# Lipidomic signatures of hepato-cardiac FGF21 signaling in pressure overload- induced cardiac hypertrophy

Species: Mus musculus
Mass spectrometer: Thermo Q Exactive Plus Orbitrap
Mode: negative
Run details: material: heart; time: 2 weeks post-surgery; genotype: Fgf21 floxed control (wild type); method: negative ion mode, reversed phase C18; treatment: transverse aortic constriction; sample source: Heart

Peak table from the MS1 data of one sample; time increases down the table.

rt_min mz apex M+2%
8.30 259.9011 9.5e4 -
8.30 176.9971 9.1e4 -
8.30 206.9879 9.0e4 -
8.30 332.9985 7.1e4 -
8.31 234.9996 1.1e5 -
8.31 403.0218 7.3e4 -
8.31 301.9560 6.9e4 -
8.31 289.0116 6.4e4 -
8.32 814.5532 1.2e5 -
8.33 897.4600 2.0e5 -
8.33 215.8454 1.3e5 -
8.33 233.0039 1.3e5 -
8.33 463.0227 8.7e4 -
8.33 162.9979 7.7e4 -
8.33 236.9954 6.8e4 -
8.33 303.0076 6.7e4 -
8.34 212.9102 2.5e5 -
8.34 864.4504 1.1e5 -
8.34 753.5283 6.8e4 -
8.34 443.0163 6.4e4 -
8.34 348.9936 6.4e4 -
8.34 505.0122 6.3e4 -
8.35 1207.7703 1.2e5 -
8.35 200.1185 1.1e5 -
8.35 391.0024 7.9e4 -
8.35 180.9907 6.4e4 -
8.37 230.9881 7.1e4 -
8.37 199.8503 6.5e4 -
8.37 238.9946 6.4e4 -
8.38 220.8868 1.3e5 -
8.38 222.8839 8.6e4 -
8.38 633.0376 7.0e4 -
8.39 826.5621 1.4e5 -
8.39 875.5667 7.1e4 -
8.40 752.5248 1.0e5 -
8.40 657.0567 6.6e4 -
8.40 284.9972 6.4e4 -
8.41 342.8558 2.4e5 -
8.41 212.9973 9.7e4 -
8.41 339.0087 9.2e4 -
8.41 230.9875 8.1e4 -
8.41 417.0176 7.0e4 -
8.41 593.0441 6.8e4 -
8.42 193.9257 3.0e5 -
8.42 187.9772 8.3e4 -
8.42 358.9957 7.6e4 -
8.42 389.0061 7.5e4 -
8.42 185.0021 6.9e4 -
8.42 768.5477 6.6e4 -
8.44 913.4545 2.4e5 -
8.44 341.8580 1.5e5 -
8.44 264.9910 7.2e4 -
8.44 315.0079 7.0e4 -
8.44 245.0038 6.8e4 -
8.44 445.0123 6.5e4 -
8.45 369.0362 7.4e4 -
8.45 276.9918 6.6e4 -
8.45 187.1060 6.6e4 -
8.46 209.0036 9.8e4 -
8.46 487.0207 9.1e4 -
8.46 321.0181 7.8e4 -
8.46 923.4738 7.3e4 -
8.46 255.0261 6.6e4 -
8.47 341.0044 1.2e5 -
8.47 152.9957 1.1e5 -
8.47 356.9997 8.5e4 -
8.47 340.8601 8.0e4 -
8.47 265.0107 7.8e4 -
8.47 194.9878 7.3e4 -
8.47 271.0013 7.1e4 -
8.48 842.5921 2.4e5 -
8.48 291.0075 1.2e5 -
8.48 197.0023 9.5e4 -
8.48 205.0086 9.0e4 -
8.48 533.0427 8.6e4 -
8.48 371.0152 7.5e4 -
8.48 467.0341 6.5e4 -
8.48 583.0399 6.4e4 -
8.48 216.9923 6.3e4 -
8.49 874.5977 7.6e4 -
8.49 675.0475 7.5e4 -
8.49 565.0492 7.4e4 -
8.49 367.0205 6.5e4 -
8.51 665.0435 6.9e4 -
8.51 320.9983 6.9e4 -
8.52 212.9973 9.7e4 -
8.52 865.6183 9.6e4 -
8.52 511.0401 8.5e4 -
8.52 483.0457 7.3e4 -
8.52 413.0059 7.2e4 -
8.52 621.0381 7.0e4 -
8.52 353.0049 6.6e4 -
8.53 409.0313 6.5e4 -
8.54 159.8926 1.4e5 -
8.54 202.9388 1.2e5 -
8.54 559.0215 8.1e4 -
8.54 581.0246 6.7e4 -
8.54 453.0185 6.4e4 -
8.55 864.6131 1.7e5 -
8.55 914.5865 1.2e5 -
8.55 601.0308 1.0e5 -
8.55 161.8928 7.6e4 -
8.55 215.0131 7.5e4 -
8.55 489.0185 7.4e4 -
8.55 361.0117 6.9e4 -
8.55 298.9964 6.7e4 -
8.55 224.9954 6.6e4 -
8.55 525.0191 6.4e4 -
8.56 895.5821 1.5e5 -
8.56 485.0246 7.5e4 -
8.56 625.0502 7.0e4 -
8.57 993.5740 1.7e5 -
8.57 672.4983 9.6e4 -
8.57 801.5506 8.4e4 -
8.57 183.0064 6.6e4 -
8.57 547.0582 6.4e4 -
8.58 206.9718 1.3e5 -
8.58 888.5688 1.3e5 -
8.58 319.0026 1.0e5 -
8.59 913.5814 1.5e5 -
8.59 1029.5267 7.9e4 -
8.60 872.4444 1.6e5 -
8.60 877.7383 1.5e5 -
8.60 180.9723 1.4e5 -
8.60 726.5268 1.4e5 -
8.60 178.9766 1.2e5 -
8.60 203.9401 9.9e4 -
8.61 887.5654 2.5e5 -
8.61 158.8918 1.1e5 -
8.61 579.0643 7.8e4 -
8.62 715.5695 1.3e5 -
8.62 819.5501 1.2e5 -
8.62 543.0468 7.8e4 -
8.62 597.0556 7.3e4 -
8.64 946.5806 1.9e5 -
8.64 373.0115 1.2e5 -
8.65 870.4469 2.5e5 -
8.65 1026.5232 2.3e5 -
8.65 932.5436 2.0e5 -
8.65 739.0589 1.0e5 -
8.65 571.0215 7.5e4 -
8.66 992.5691 3.0e5 -
8.66 197.0022 1.4e5 -
8.66 455.0144 1.0e5 -
8.66 605.0255 6.5e4 -
8.67 906.6142 1.9e5 -
8.67 816.5556 1.6e5 -
8.68 793.5496 1.9e5 -
8.68 820.5602 1.7e5 -
8.68 802.5403 1.6e5 -
8.68 575.0529 6.8e4 -
8.69 818.5423 1.9e5 -
8.69 245.0040 9.3e4 -
8.69 729.0570 7.2e4 -
8.69 591.0468 7.1e4 -
8.69 266.9899 6.6e4 -
8.69 427.0212 6.4e4 -
8.70 169.0858 8.0e4 -
8.70 212.9970 7.8e4 -
8.70 633.0371 7.6e4 -
8.70 523.0399 6.3e4 -
8.71 862.5980 7.5e4 -
8.71 537.0181 7.5e4 -
8.71 228.9911 7.2e4 -
8.71 607.0594 7.2e4 -
8.72 289.0118 8.7e4 -
8.72 367.0040 7.5e4 -
8.72 527.0349 7.5e4 -
8.72 475.0217 6.8e4 -
8.74 533.0425 1.2e5 -
8.74 469.0297 1.1e5 -
8.74 535.0220 6.9e4 -
8.75 1483.0941 1.8e5 -
8.75 383.0156 1.2e5 -
8.75 220.9837 7.5e4 -
8.75 539.0153 6.4e4 -
8.76 387.0270 1.0e5 -
8.76 893.5407 9.3e4 -
8.76 565.0488 9.1e4 -
8.76 728.5245 8.5e4 -
8.76 643.0408 8.4e4 -
8.76 499.0408 7.7e4 -
8.76 509.0244 7.6e4 -
8.76 517.0312 7.3e4 -
8.76 571.0410 6.8e4 -
8.76 393.0196 6.8e4 -
8.76 269.0037 6.4e4 -
8.76 735.0484 6.4e4 -
8.77 837.5859 1.6e5 -
8.77 152.9956 1.4e5 -
8.77 890.4654 1.2e5 -
8.77 336.9934 7.6e4 -
8.77 629.0615 7.1e4 -
8.77 171.0188 7.0e4 -
8.77 443.0161 7.0e4 -
8.77 397.0113 7.0e4 -
8.77 719.5289 6.7e4 -
8.77 379.0408 6.4e4 -
8.78 1482.0914 1.5e5 -
8.78 417.0173 1.0e5 -
8.78 281.0056 8.8e4 -
8.78 899.4620 8.0e4 -
8.78 623.0342 7.6e4 -
8.78 665.0439 7.3e4 -
8.78 327.0076 7.1e4 -
8.78 227.0129 6.9e4 -
8.78 525.0560 6.8e4 -
8.78 529.0124 6.7e4 -
8.78 305.0034 6.6e4 -
8.78 467.0339 6.6e4 -
8.78 585.0381 6.4e4 -
8.79 543.0467 9.0e4 -
8.79 615.0462 8.9e4 -
8.79 495.0286 7.4e4 -
8.79 693.0380 6.8e4 -
8.79 256.9854 6.6e4 -
8.79 617.0256 6.4e4 -
8.79 639.0288 6.4e4 -
8.80 718.5410 3.0e5 -
8.80 836.5814 3.0e5 -
8.80 355.0203 1.5e5 -
8.80 159.8926 1.4e5 -
8.80 415.0216 9.8e4 -
8.80 353.0246 9.3e4 -
8.80 245.0040 8.3e4 -
8.80 597.0188 7.7e4 -
8.80 471.0092 6.7e4 -
8.81 927.4907 2.0e5 -
8.81 896.4603 1.4e5 -
8.81 200.9972 1.3e5 -
8.81 892.5385 1.3e5 -
8.81 437.0235 1.1e5 -
8.81 850.4605 1.1e5 -
8.81 205.0086 1.1e5 -
8.81 529.0309 1.1e5 -
8.81 768.5325 8.9e4 -
8.81 164.9957 7.7e4 -
8.81 277.0108 7.3e4 -
8.81 611.0343 7.2e4 -
8.83 159.9775 1.3e5 -
8.83 341.0045 1.2e5 -
8.83 222.9994 1.1e5 -
8.83 860.4546 8.4e4 -
8.83 268.9857 8.2e4 -
8.84 926.4932 1.3e5 -
8.84 411.0098 6.6e4 -
8.85 846.5485 1.1e5 -
8.85 451.0392 9.5e4 -
8.85 423.0084 8.9e4 -
8.85 255.0261 8.1e4 -
8.85 718.5267 7.5e4 -
8.85 545.0255 6.9e4 -
8.86 212.9971 9.2e4 -
8.86 234.9996 8.5e4 -
8.86 284.9970 8.1e4 -
8.86 298.9962 7.0e4 -
8.86 345.0184 6.3e4 -
8.87 815.6015 1.9e5 -
8.87 850.5977 1.5e5 -
8.87 217.0087 7.1e4 -
8.88 246.9998 1.3e5 -
8.88 802.5623 1.0e5 -
8.88 391.0026 7.4e4 -
8.88 331.0029 7.0e4 -
8.88 549.0379 6.8e4 -
8.88 527.0152 6.3e4 -
8.89 812.5819 1.2e5 -
8.89 369.0360 9.5e4 -
8.89 515.0150 8.2e4 -
8.89 451.0026 7.5e4 -
8.89 182.9864 7.3e4 -
8.90 321.0180 7.6e4 -
8.90 481.0300 7.4e4 -
8.90 245.0040 7.3e4 -
8.90 545.0429 6.4e4 -
8.91 340.8600 1.2e5 -
8.91 593.0435 9.4e4 -
8.91 505.0119 8.2e4 -
8.91 389.0061 7.7e4 -
8.91 315.0078 6.7e4 -
8.91 351.0457 6.4e4 -
8.92 342.8555 1.2e5 -
8.92 341.8579 1.1e5 -
8.92 349.0133 9.9e4 -
8.92 262.9951 9.6e4 -
8.92 187.0965 8.1e4 -
8.93 204.9886 7.0e4 -
8.93 287.0126 6.9e4 -
8.93 553.0506 6.4e4 -
8.94 850.5614 2.1e5 -
8.94 491.0342 6.4e4 -
8.95 200.1184 1.0e5 -
8.95 433.0120 9.7e4 -
8.95 421.0122 8.5e4 -
8.95 513.0360 7.5e4 -
8.95 433.0486 6.9e4 -
8.95 651.0282 6.6e4 -
8.96 397.0312 8.0e4 -
8.96 230.9879 6.9e4 -
8.96 271.0012 6.7e4 -
8.97 202.9929 1.1e5 -
8.97 339.0085 1.1e5 -
8.97 429.0370 9.0e4 -
8.97 581.0441 7.2e4 -
8.97 890.4652 6.8e4 -
8.97 507.0283 6.3e4 -
8.98 245.0040 8.3e4 -
8.98 485.0249 7.2e4 -
8.98 200.9392 6.7e4 -
8.98 315.0279 6.3e4 -
8.99 923.4745 1.4e5 -
8.99 300.9920 8.5e4 -
9.00 204.9396 1.5e5 -
9.00 353.0047 8.8e4 -
9.00 453.0184 8.5e4 -
9.00 194.9233 7.3e4 -
9.00 565.0122 7.2e4 -
9.00 385.0117 7.1e4 -
9.02 259.0010 1.6e5 -
9.02 192.9279 1.6e5 -
9.02 741.5811 9.9e4 -
9.02 223.0193 9.4e4 -
9.02 308.9982 8.7e4 -
9.02 589.0318 8.2e4 -
9.02 154.9913 7.1e4 -
9.03 874.4707 9.6e4 -
9.03 483.0457 8.6e4 -
9.03 174.9977 7.7e4 -
9.03 541.0311 7.4e4 -
9.03 264.9910 6.9e4 -
9.03 409.0310 6.4e4 -
9.04 847.4422 2.2e5 -
9.04 798.4404 2.1e5 -
9.04 1458.0908 1.6e5 -
9.04 866.5933 1.5e5 -
9.04 629.0253 7.4e4 -
9.04 359.0142 6.7e4 -
9.04 595.0227 6.7e4 -
9.05 808.5882 2.8e5 -
9.05 919.5579 1.7e5 -
9.05 405.0172 1.2e5 -
9.05 201.9399 1.0e5 -
9.05 245.0040 1.0e5 -
9.05 846.4444 9.0e4 -
9.05 238.9946 7.5e4 -
9.05 307.0024 7.1e4 -
9.05 320.9983 6.8e4 -
9.05 179.0114 6.5e4 -
9.06 173.9250 2.3e5 -
9.06 323.0138 1.3e5 -
9.06 873.5679 9.6e4 -
9.06 547.0216 9.4e4 -
9.06 413.0060 7.8e4 -
9.06 313.0122 7.2e4 -
9.06 824.5824 7.0e4 -
9.06 236.9953 6.3e4 -
9.07 160.8914 1.5e5 -
9.07 187.9772 1.4e5 -
9.07 1459.0944 1.2e5 -
9.07 156.8936 1.2e5 -
9.07 487.0207 1.0e5 -
9.07 799.4423 1.0e5 -
9.07 305.0232 9.8e4 -
9.07 843.5952 7.9e4 -
9.07 180.9907 7.7e4 -
9.07 741.5936 7.5e4 -
9.07 675.0469 7.3e4 -
9.07 639.0289 6.8e4 -
9.07 661.0311 6.6e4 -
9.07 613.0503 6.4e4 -
9.07 525.0190 6.4e4 -
9.08 162.8922 1.8e5 -
9.08 351.0090 1.3e5 -
9.08 834.5669 1.2e5 -
9.08 186.9978 1.1e5 -
9.08 821.5666 1.1e5 -
9.08 283.0013 1.1e5 -
9.08 816.5555 9.5e4 -
9.08 195.0065 8.1e4 -
9.08 335.0141 8.1e4 -
9.08 303.0075 7.2e4 -
9.08 515.0517 7.1e4 -
9.08 657.0566 6.6e4 -
9.10 273.0169 1.3e5 -
9.10 198.9409 1.1e5 -
9.10 497.0247 1.1e5 -
9.10 293.1763 8.3e4 -
9.10 461.0436 7.4e4 -
9.10 194.9877 7.3e4 -
9.10 467.0339 6.6e4 -
9.11 952.5078 2.3e5 -
9.11 863.5665 1.6e5 -
9.11 851.5648 1.2e5 -
9.11 176.9969 1.0e5 -
9.11 161.8928 9.8e4 -
9.11 248.9991 9.2e4 -
9.11 399.0266 9.0e4 -
9.11 583.0398 8.5e4 -
9.11 164.8943 7.9e4 -
9.11 796.5456 7.7e4 -
